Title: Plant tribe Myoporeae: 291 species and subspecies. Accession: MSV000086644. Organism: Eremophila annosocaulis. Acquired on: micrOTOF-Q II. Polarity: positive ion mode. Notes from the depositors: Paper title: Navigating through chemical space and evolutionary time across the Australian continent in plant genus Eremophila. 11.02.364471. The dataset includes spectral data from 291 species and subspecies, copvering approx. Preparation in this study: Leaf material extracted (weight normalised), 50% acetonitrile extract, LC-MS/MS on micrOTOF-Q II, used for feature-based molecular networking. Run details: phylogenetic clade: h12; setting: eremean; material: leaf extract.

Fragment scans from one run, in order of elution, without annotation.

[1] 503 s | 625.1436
167.1432:36 177.0544:999 178.0567:106 287.0512:145 321.0941:69 329.0506:59 339.1144:93 340.1227:66 525.2388:40

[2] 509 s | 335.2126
71.0500:130 79.0531:284 81.0689:999 91.0551:182 93.0706:561 105.0699:451 107.0849:372 109.0629:234 111.0789:159 117.0709:142 119.0846:365 121.0645:216 121.0987:127 131.0836:297 133.1000:507 143.0825:236 145.0997:160 147.1192:117 157.1039:169 159.1174:417 161.1324:278 179.1428:145 185.1306:436 197.1262:120 199.1498:247 203.1415:237 204.1459:130 271.2016:120

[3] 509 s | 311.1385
69.0328:89 70.0599:50 77.0368:58 79.0546:204 81.0352:132 81.0649:51 85.0261:228 93.0318:83 93.0691:305 94.0764:62 95.0482:45 97.0270:74 99.0450:45 105.0677:51 109.0261:104 119.0385:41 119.0844:69 121.1029:332 122.1026:91 127.0367:93 149.0951:999 150.1006:145 167.1139:94

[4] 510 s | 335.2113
71.0495:197 79.0538:299 81.0691:999 91.0534:359 93.0701:608 95.0863:313 105.0691:564 107.0855:506 109.0644:183 109.0999:175 119.0860:545 121.0653:256 131.0872:290 133.1018:638 143.0868:189 145.0997:292 157.1009:260 159.1172:597 161.1324:443 171.1169:162 179.1411:249 185.1317:622 186.1410:153 195.1136:179 197.1345:207 199.1494:161 203.1430:285 271.2075:155

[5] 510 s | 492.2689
81.0735:47 97.0270:81 99.0539:54 111.0432:46 121.1019:99 139.1110:49 149.0950:999 150.0974:179 150.1411:62 167.1048:704 168.1076:116 177.0518:95 293.1369:203 294.1380:83 311.1460:619 312.1393:120 329.1642:258 330.1632:56

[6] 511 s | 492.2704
81.0670:95 97.0305:38 111.0857:36 121.1030:48 125.0591:32 127.0388:40 139.1040:56 145.0508:66 149.0944:999 150.1026:63 167.1078:354 168.1150:57 275.1447:31 293.1358:195 294.1429:67 299.1165:31 311.1479:409 311.2275:57 312.1471:87 312.2754:34 329.1542:208 329.2090:80 330.1568:46 456.2795:39

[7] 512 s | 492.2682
81.0690:148 97.0299:51 107.0954:34 121.1001:70 127.0380:57 139.1101:45 139.1372:33 145.0491:48 149.0976:999 150.1015:146 151.1068:36 163.0365:36 163.0644:32 167.1056:650 168.1132:101 177.0539:46 293.1351:246 294.1374:84 311.1481:651 312.1481:84 312.2023:35 329.1583:283

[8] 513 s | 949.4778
149.0976:94 167.1064:97 275.1274:26 293.1401:136 294.1295:25 311.1492:999 312.1503:206 313.1688:39 329.1644:128 457.2484:110 458.2365:70 458.3033:30 475.2530:28 621.2845:54 622.2727:25 805.8068:21

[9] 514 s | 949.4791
147.0636:28 149.0943:146 167.1053:119 293.1355:67 311.1487:999 312.1505:118 329.1580:147 330.1568:28 457.2337:79 458.2524:59 475.2767:33 621.2858:86 622.3168:37

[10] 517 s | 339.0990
85.0271:40 93.0669:44 107.1052:60 109.0271:65 111.1123:39 117.0361:52 127.0830:40 143.0650:42 145.0294:316 146.0287:92 177.0543:999 178.0588:124 195.0704:41 203.0736:39 291.0917:40

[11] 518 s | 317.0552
79.0497:58 81.0653:59 95.0846:81 105.0709:97 107.0864:69 119.0841:105 123.1153:69 131.0884:136 133.0999:214 134.1042:96 159.1153:113 183.1153:78 302.0413:999 303.0466:253

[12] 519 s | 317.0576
81.0702:54 93.0700:55 95.0507:58 95.0927:74 107.0882:82 119.0847:116 132.1079:49 133.1010:73 147.0816:61 157.0837:48 159.1134:58 177.1054:51 185.1388:51 198.1303:55 211.1425:56 272.2361:57 301.0387:65 302.0426:999 303.0373:138
